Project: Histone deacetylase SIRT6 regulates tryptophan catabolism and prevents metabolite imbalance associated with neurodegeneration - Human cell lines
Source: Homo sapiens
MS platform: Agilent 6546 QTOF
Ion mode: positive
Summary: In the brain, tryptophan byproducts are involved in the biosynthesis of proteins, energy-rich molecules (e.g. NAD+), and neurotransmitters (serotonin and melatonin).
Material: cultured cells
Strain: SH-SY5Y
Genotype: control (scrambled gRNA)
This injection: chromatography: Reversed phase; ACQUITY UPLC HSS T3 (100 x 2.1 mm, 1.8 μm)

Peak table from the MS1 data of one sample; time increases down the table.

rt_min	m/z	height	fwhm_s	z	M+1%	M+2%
11.40	826.396	1.8e4	127	-	-	-
11.42	198.185	6.4e4	6	-	-	-
11.42	207.135	5.5e4	6	-	-	-
11.42	283.093	4.9e4	8	-	-	-
11.42	306.169	4.0e4	6	-	-	-
11.42	157.122	2.6e4	5	-	-	-
11.42	261.111	2.0e4	8	-	-	-
11.42	278.138	1.8e4	5	-	-	-
11.42	687.549	1.2e4	103	1	56	-
11.44	941.975	3.2e4	194	-	-	-
11.48	772.378	1.6e4	76	-	-	-
11.50	255.159	3.5e4	6	-	-	-
11.50	194.151	2.7e4	6	-	-	-
11.50	294.239	1.7e4	5	-	-	-
11.50	359.239	1.3e4	15	-	-	-
11.50	709.662	1.2e4	108	-	-	-
11.52	265.140	6.7e4	6	-	-	-
11.52	919.993	6.5e4	167	-	-	-
11.54	930.482	3.7e4	188	2	94	-
11.54	184.169	3.0e4	5	-	-	-
11.56	223.063	8.1e4	5	-	-	-
11.56	315.213	1.7e4	8	-	-	-
11.60	355.245	8.6e4	6	-	-	-
11.60	118.094	3.5e4	39	-	-	-
11.60	613.664	2.6e4	149	-	-	-
11.60	971.483	1.4e4	134	-	-	-
11.63	251.172	3.2e4	5	-	-	-
11.63	229.190	2.6e4	5	-	-	-
11.63	920.996	1.9e4	167	-	-	-
11.65	180.136	3.9e4	5	-	-	-
11.65	589.650	1.5e4	143	-	-	-
11.65	967.983	1.3e4	148	-	-	-
11.67	251.125	4.6e4	6	-	-	-
11.67	920.494	3.9e4	159	-	-	-
11.67	704.355	1.7e4	149	-	-	-
11.69	933.506	2.0e4	184	-	-	-
11.69	952.965	1.6e4	206	-	-	-
11.69	772.044	1.4e4	91	-	-	-
11.71	249.205	5.1e4	6	-	-	-
11.71	236.164	4.9e4	5	-	-	-
11.71	273.090	4.0e4	5	-	-	-
11.71	931.485	2.4e4	174	-	-	-
11.71	274.091	1.6e4	132	-	-	-
11.73	272.186	8.4e4	5	-	-	-
11.73	277.140	7.9e4	5	-	-	-
11.73	300.216	6.5e4	5	-	-	-
11.73	239.163	4.3e4	6	-	-	-
11.73	903.970	1.5e4	152	-	-	-
11.73	266.232	1.4e4	6	-	-	-
11.73	294.263	1.2e4	5	-	-	-
11.75	351.213	9.7e4	6	1	23	-
11.75	172.169	8.6e4	5	-	-	-
11.75	293.083	4.5e4	5	-	-	-
11.75	315.065	4.3e4	5	-	-	-
11.75	310.111	3.1e4	8	-	-	-
11.75	338.141	2.7e4	5	-	-	-
11.77	455.382	3.1e4	5	-	-	-
11.81	270.315	8.7e4	6	-	-	-
11.81	225.148	2.4e4	5	-	-	-
11.81	613.999	1.6e4	147	-	-	-
11.81	705.024	1.3e4	139	-	-	-
11.83	595.989	2.0e4	130	-	-	-
11.85	201.184	3.0e4	9	-	-	-
11.85	337.234	2.8e4	6	-	-	-
11.85	822.943	1.8e4	159	-	-	-
11.85	647.657	1.3e4	93	1	45	-
11.88	221.151	2.1e4	10	-	-	-
11.88	588.980	1.7e4	112	3	90	-
11.88	199.169	1.3e4	23	-	-	-
11.90	801.940	2.3e4	160	2	87	-
11.92	919.491	6.8e4	162	-	-	-
11.92	595.655	2.2e4	137	-	-	-
11.92	534.962	1.2e4	96	-	-	-
11.94	454.154	2.1e4	165	-	-	-
11.94	894.484	1.4e4	147	-	-	-
11.96	300.289	8.1e4	6	-	-	-
11.96	229.119	3.1e4	5	-	-	-
11.96	882.966	1.8e4	153	-	-	-
11.96	252.195	1.8e4	5	-	-	-
11.96	535.633	1.4e4	104	-	-	-
11.98	304.174	4.8e4	4	-	-	-
11.98	613.330	2.5e4	153	-	-	-
11.98	823.445	1.5e4	165	-	-	-
11.98	931.987	1.3e4	185	-	-	-
12.00	745.249	1.9e4	152	-	-	-
12.00	286.310	1.6e4	5	-	-	-
12.00	265.105	1.5e4	6	-	-	-
12.02	277.179	6.3e4	5	-	-	-
12.02	892.979	5.3e4	149	-	-	-
12.02	262.143	2.1e4	5	-	-	-
12.02	704.690	1.9e4	160	-	-	-
12.02	801.973	1.2e4	158	-	-	-
12.04	251.161	3.4e4	5	-	-	-
12.04	233.151	2.1e4	5	-	-	-
12.04	211.169	1.9e4	8	-	-	-
12.04	81.069	1.7e4	5	-	-	-
12.04	659.238	1.7e4	173	-	-	-
12.04	865.440	1.5e4	130	-	-	-
12.04	994.517	1.5e4	154	2	104	-
12.06	295.187	3.5e4	5	-	-	-
12.06	137.132	3.4e4	5	-	-	-
12.06	883.468	1.8e4	145	-	-	-
12.08	309.203	5.8e4	5	-	-	-
12.08	157.122	1.9e4	5	-	-	-
12.11	371.326	7.9e4	5	-	-	-
12.11	393.307	2.7e4	5	1	25	-
12.13	372.310	4.4e4	5	-	-	-
12.13	541.972	2.1e4	108	-	-	-
12.13	970.981	1.4e4	135	-	-	-
12.15	893.481	4.7e4	158	-	-	-
12.15	292.102	4.3e4	168	-	-	-
12.15	213.147	1.8e4	5	-	-	-
12.17	446.310	3.6e4	6	-	-	-
12.17	449.147	2.7e4	10	1	24	-
12.17	466.174	1.3e4	10	-	-	-
12.17	471.129	1.3e4	10	-	-	-
12.19	302.305	2.8e4	6	-	-	-
12.19	186.185	2.6e4	5	-	-	-
12.19	891.657	1.6e4	169	-	-	-
12.19	981.995	1.5e4	139	-	-	-
12.21	242.284	2.1e4	10	-	-	-
12.23	918.685	2.4e4	182	-	-	-
12.25	177.054	7.6e4	5	-	-	-
12.25	788.461	6.3e4	175	-	-	-
12.25	206.096	3.1e4	5	-	-	-
12.25	229.119	2.0e4	6	-	-	-
12.25	910.987	2.0e4	145	1	37	-
12.25	268.153	1.8e4	5	-	-	-
12.25	252.195	1.5e4	5	-	-	-
12.25	826.061	1.5e4	129	-	-	-
12.27	893.983	3.0e4	145	-	-	-
12.29	256.299	3.5e4	9	-	-	-
12.29	541.638	2.3e4	93	-	-	-
12.29	219.137	1.4e4	6	-	-	-
12.29	327.007	1.2e4	5	-	-	-
12.31	811.953	6.9e4	133	2	86	-
12.31	890.654	2.9e4	158	-	-	-
12.31	311.184	1.7e4	5	-	-	-
12.31	596.324	1.4e4	134	-	-	-
12.34	221.152	3.9e4	6	-	-	-
12.34	710.413	2.0e4	154	2	81	-
12.36	788.963	3.7e4	177	-	-	-
12.36	265.188	2.9e4	5	-	-	-
12.36	243.206	2.1e4	6	-	-	-
12.36	209.153	2.0e4	6	-	-	-
12.36	865.941	1.3e4	137	-	-	-
12.38	228.195	6.9e4	6	-	-	-
12.38	774.445	6.4e4	160	2	55	-
12.38	980.994	2.3e4	130	2	87	-
12.38	204.086	1.7e4	158	-	-	-
12.40	366.138	9.5e4	174	-	-	-
12.40	815.467	2.2e4	153	-	-	-
12.42	409.174	2.1e4	5	-	-	-
12.42	775.449	1.7e4	157	-	-	-
12.44	515.319	4.9e4	4	-	-	-
12.44	497.332	3.8e4	5	-	-	-
12.44	789.465	3.1e4	41	-	-	-
12.44	348.069	1.2e4	184	-	-	-
12.48	910.485	2.1e4	148	1	58	-
12.52	329.229	5.1e4	8	-	-	-
12.52	330.228	2.9e4	5	-	-	-
12.52	307.247	1.3e4	6	-	-	-
12.54	92.005	3.4e4	125	-	-	-
12.54	947.450	1.7e4	132	1	91	-
12.54	238.216	1.5e4	6	-	-	-
12.54	91.511	1.2e4	20	-	-	-
12.56	773.944	7.4e4	159	-	-	-
12.56	91.008	5.5e4	142	-	-	-
12.56	89.008	4.4e4	128	-	-	-
12.56	925.003	2.1e4	154	2	79	-
12.59	460.268	8.5e4	5	1	32	-
12.59	437.192	6.3e4	5	-	-	-
12.59	432.237	3.1e4	5	-	-	-
12.59	124.964	1.7e4	117	-	-	-
12.63	213.148	6.7e4	5	-	-	-
12.63	195.137	4.5e4	5	-	-	-
12.63	241.142	1.8e4	4	-	-	-
12.63	93.503	1.5e4	139	-	-	-
12.63	201.184	1.4e4	11	-	-	-
12.65	323.145	4.5e4	6	1	19	-
12.65	291.242	3.1e4	9	-	-	-
12.65	328.356	2.4e4	8	-	-	-
12.65	318.190	1.4e4	9	-	-	-
12.65	816.920	1.4e4	98	-	-	-
12.65	113.017	1.4e4	114	-	-	-
12.67	300.289	7.8e4	6	1	21	-
12.67	70.991	2.0e4	120	-	-	-
12.67	947.952	1.6e4	118	-	-	-
12.67	106.046	1.2e4	247	-	-	-
12.69	427.313	3.5e4	6	-	-	-
12.69	172.169	2.3e4	5	-	-	-
12.69	924.501	2.3e4	154	-	-	-
12.71	814.965	2.5e4	135	1	55	-
12.71	295.189	1.9e4	5	-	-	-
12.71	815.919	1.5e4	114	-	-	-
12.71	253.143	1.4e4	5	-	-	-
12.73	135.117	7.9e4	11	-	-	-
12.73	227.211	3.7e4	6	-	-	-
12.73	250.216	3.5e4	10	-	-	-
12.73	83.085	1.9e4	9	-	-	-
12.73	244.226	1.9e4	5	-	-	-
12.73	95.085	1.8e4	5	-	-	-
12.73	125.096	1.8e4	9	-	-	-
12.73	121.101	1.7e4	9	-	-	-
12.73	109.101	1.7e4	9	-	-	-
12.73	249.182	1.6e4	9	-	-	-
12.73	151.148	1.6e4	9	-	-	-
12.73	149.132	1.5e4	9	-	-	-
12.75	787.959	7.1e4	174	-	-	-
12.75	280.248	4.9e4	5	-	-	-
12.75	69.993	4.6e4	127	-	-	-
12.75	213.148	4.2e4	5	-	-	-
12.75	297.110	2.8e4	5	-	-	-
12.75	225.148	2.4e4	5	-	-	-
12.75	174.956	1.6e4	160	-	-	-
12.77	324.274	7.4e4	5	-	-	-
12.77	241.177	6.3e4	5	-	-	-
12.77	308.279	4.4e4	5	-	-	-
12.77	200.200	4.1e4	5	-	-	-
12.77	352.305	3.4e4	5	-	-	-
12.77	494.322	2.3e4	5	-	-	-
12.77	307.247	2.2e4	5	-	-	-
12.77	223.988	1.6e4	211	-	-	-
12.77	919.688	1.5e4	183	-	-	-
12.79	111.521	2.4e4	124	-	-	-
12.82	92.503	5.0e4	132	-	-	-
12.82	802.405	1.3e4	98	2	96	-
12.84	112.018	8.5e4	149	-	-	-
12.84	816.421	1.4e4	99	-	-	-
12.86	402.357	7.9e4	6	1	28	-
12.86	257.114	2.4e4	9	-	-	-
12.86	288.198	1.9e4	6	-	-	-
12.86	280.190	1.4e4	11	-	-	-
12.88	118.094	3.1e4	54	-	-	-
12.88	183.080	2.8e4	5	-	-	-
12.88	235.132	1.5e4	13	-	-	-
12.90	328.357	3.3e4	9	1	27	-
12.94	337.234	5.3e4	5	1	24	-
12.94	197.153	4.0e4	6	-	-	-
12.94	360.310	3.5e4	5	1	21	-
12.94	198.185	3.4e4	6	-	-	-
12.94	332.279	2.0e4	10	-	-	-
12.94	367.142	1.7e4	167	-	-	-
12.96	639.222	2.2e4	165	-	-	-
12.96	326.341	1.7e4	8	-	-	-
13.00	381.260	1.2e4	9	-	-	-
13.02	227.164	7.9e4	5	-	-	-
13.02	801.903	1.5e4	105	-	-	-
13.02	428.372	1.3e4	5	-	-	-
13.02	323.305	1.3e4	6	-	-	-
13.05	270.315	5.8e4	11	1	19	-
13.05	360.216	2.6e4	6	-	-	-
13.05	337.140	2.2e4	6	-	-	-
13.05	166.098	1.6e4	8	-	-	-
13.05	185.988	1.2e4	133	-	-	-
13.07	186.980	6.4e4	148	-	-	-
13.09	272.258	7.6e4	6	-	-	-
13.09	227.200	4.7e4	6	-	-	-
13.09	244.226	2.2e4	6	-	-	-
13.09	547.471	2.1e4	168	-	-	-
13.15	315.252	2.5e4	4	-	-	-
13.15	332.279	2.4e4	6	-	-	-
13.15	360.310	2.1e4	5	-	-	-
13.17	143.959	2.5e4	140	-	-	-
13.17	195.101	1.7e4	5	-	-	-
13.19	199.169	1.7e4	8	-	-	-
13.21	170.096	9.1e4	5	1	20	-
13.21	90.055	2.3e4	500	-	-	-
13.23	337.104	2.9e4	5	-	-	-
13.25	326.377	9.4e4	5	1	25	-
13.25	387.271	1.3e4	13	-	-	-
13.34	399.357	2.7e4	5	-	-	-
13.34	249.182	2.3e4	8	-	-	-
13.34	421.339	2.2e4	5	-	-	-
13.36	209.153	6.3e4	6	1	15	-
13.36	167.070	5.0e4	6	-	-	-
13.36	158.154	1.7e4	10	-	-	-
13.36	105.033	1.5e4	5	-	-	-
13.38	508.425	2.3e4	5	-	-	-
13.38	282.205	1.8e4	5	-	-	-
13.42	236.029	2.3e4	5	-	-	-
13.44	294.227	5.5e4	6	-	-	-
13.44	322.258	3.8e4	5	-	-	-
13.44	277.200	1.7e4	6	-	-	-
13.44	627.533	1.6e4	159	-	-	-
13.48	311.126	1.5e4	5	-	-	-
13.53	437.311	4.2e4	4	-	-	-
13.53	414.236	3.6e4	5	-	-	-
13.53	431.297	1.4e4	6	-	-	-
13.55	338.341	3.0e4	38	1	31	-
13.55	430.388	2.9e4	6	-	-	-
13.57	387.271	2.6e4	6	-	-	-
13.59	377.135	5.3e4	6	1	24	-
13.59	400.211	4.1e4	6	-	-	-
13.59	343.244	1.8e4	5	-	-	-
13.59	494.214	1.5e4	5	-	-	-
13.61	526.312	1.9e4	50	1	28	-
13.63	185.153	1.5e4	5	-	-	-
13.65	221.153	2.2e4	6	-	-	-
13.67	197.153	6.9e4	6	-	-	-
13.67	262.180	5.9e4	5	-	-	-
13.67	118.094	2.6e4	70	-	-	-
13.67	904.588	1.8e4	144	-	-	-
13.69	400.378	1.3e4	5	-	-	-
13.71	887.561	1.9e4	169	-	-	-
13.71	732.479	1.4e4	193	-	-	-
13.76	261.105	2.3e4	9	-	-	-
13.76	283.089	2.2e4	9	-	-	-
13.78	298.346	7.3e4	15	1	19	-
13.78	358.260	2.9e4	6	-	-	-
13.80	279.101	8.1e4	4	-	-	-
13.80	825.957	1.3e4	172	-	-	-
13.82	372.135	2.5e4	4	-	-	-
13.90	328.320	1.2e4	10	-	-	-
13.92	312.229	1.1e5	8	-	-	-
13.92	289.153	8.9e4	8	1	14	-
13.92	267.171	8.5e4	8	1	16	-
13.94	336.310	1.0e5	14	1	22	-
13.94	357.260	7.7e4	14	-	-	-
13.94	308.279	5.4e4	13	1	21	-
13.94	269.208	5.0e4	11	1	20	-
13.94	325.143	3.6e4	4	-	-	-
13.94	352.305	2.9e4	14	1	24	-
13.94	546.486	2.3e4	26	1	47	-
13.94	291.252	1.9e4	15	-	-	-
13.94	292.284	1.2e4	13	-	-	-
13.96	824.526	1.4e4	168	-	-	-
14.01	342.299	2.0e4	9	-	-	-
14.03	65.012	3.4e4	495	-	-	-
14.03	223.169	1.5e4	4	-	-	-
14.03	267.156	1.4e4	6	-	-	-
14.03	605.548	1.3e4	188	-	-	-
14.03	566.273	1.2e4	9	-	-	-
14.05	374.253	1.8e4	6	-	-	-
14.05	339.286	1.5e4	30	-	-	-
14.05	351.177	1.5e4	6	-	-	-
14.07	221.153	2.5e4	13	-	-	-
14.09	238.180	2.0e4	15	-	-	-
14.09	145.170	1.2e4	84	-	-	-
14.11	195.174	3.9e4	5	-	-	-
14.11	172.169	1.7e4	6	-	-	-
14.11	211.169	1.4e4	6	-	-	-
14.13	257.147	4.4e4	100	1	15	-
14.15	249.184	4.6e4	6	-	-	-
14.15	352.230	2.2e4	5	1	31	-
14.17	336.310	5.5e4	8	-	-	-
14.19	338.266	4.3e4	6	-	-	-
14.19	436.394	3.8e4	6	1	35	-
14.19	848.514	2.4e4	6	1	51	-
14.19	316.284	2.4e4	6	-	-	-
14.19	853.471	2.3e4	8	1	51	-
14.19	455.344	2.0e4	6	-	-	-
14.19	235.132	1.5e4	6	-	-	-
14.19	803.465	1.4e4	200	-	-	-
14.21	156.042	7.5e4	109	1	8	10
14.21	59.060	5.2e4	212	-	-	-
14.21	209.153	2.0e4	6	-	-	-
14.24	804.482	3.9e4	9	1	54	-
14.24	809.443	2.9e4	8	1	48	22
14.24	322.271	2.0e4	5	-	-	-
14.24	295.226	1.3e4	10	-	-	-
14.28	294.206	3.3e4	4	-	-	-
14.28	484.383	1.9e4	8	-	-	-
14.28	489.338	1.5e4	8	-	-	-
14.30	760.461	3.6e4	8	1	50	-
14.30	765.417	3.0e4	6	1	50	-
14.32	177.134	2.6e4	58	-	-	-
14.32	445.312	2.5e4	11	1	24	-
14.32	440.357	1.9e4	9	-	-	-
14.32	788.540	1.6e4	149	-	-	-
14.32	220.865	1.4e4	115	-	-	-
14.34	716.435	3.3e4	6	1	49	-
14.34	721.390	3.1e4	6	1	43	-
14.34	176.139	2.5e4	70	-	-	-
14.36	401.286	5.0e4	9	1	20	-
14.36	396.331	1.5e4	16	-	-	-
14.38	677.364	2.6e4	8	1	42	-
14.38	444.307	2.6e4	6	-	-	-
14.38	672.409	2.6e4	8	1	43	-
14.40	292.284	3.7e4	5	-	-	-
14.40	421.232	2.5e4	8	-	-	-
14.40	399.249	1.9e4	8	-	-	-
14.40	247.226	1.4e4	6	-	-	-
14.42	277.179	7.0e4	5	-	-	-
14.42	365.135	4.0e4	9	-	-	-
14.42	633.338	2.3e4	8	1	47	-
14.42	388.211	2.2e4	9	-	-	-
14.42	628.382	1.8e4	8	-	-	-
14.44	405.260	2.2e4	5	-	-	-
14.47	361.234	6.0e4	6	1	21	-
14.47	384.310	3.9e4	8	1	27	-
14.47	79.989	2.0e4	307	-	-	-
14.47	589.312	1.7e4	9	-	-	-
14.49	317.208	3.3e4	6	-	-	-
14.51	358.201	3.0e4	5	-	-	-
14.51	335.125	1.7e4	5	-	-	-
14.53	335.218	1.5e4	33	-	-	-
14.55	840.572	1.9e4	149	-	-	-
14.55	830.485	1.8e4	153	-	-	-
14.55	802.512	1.2e4	76	-	-	-
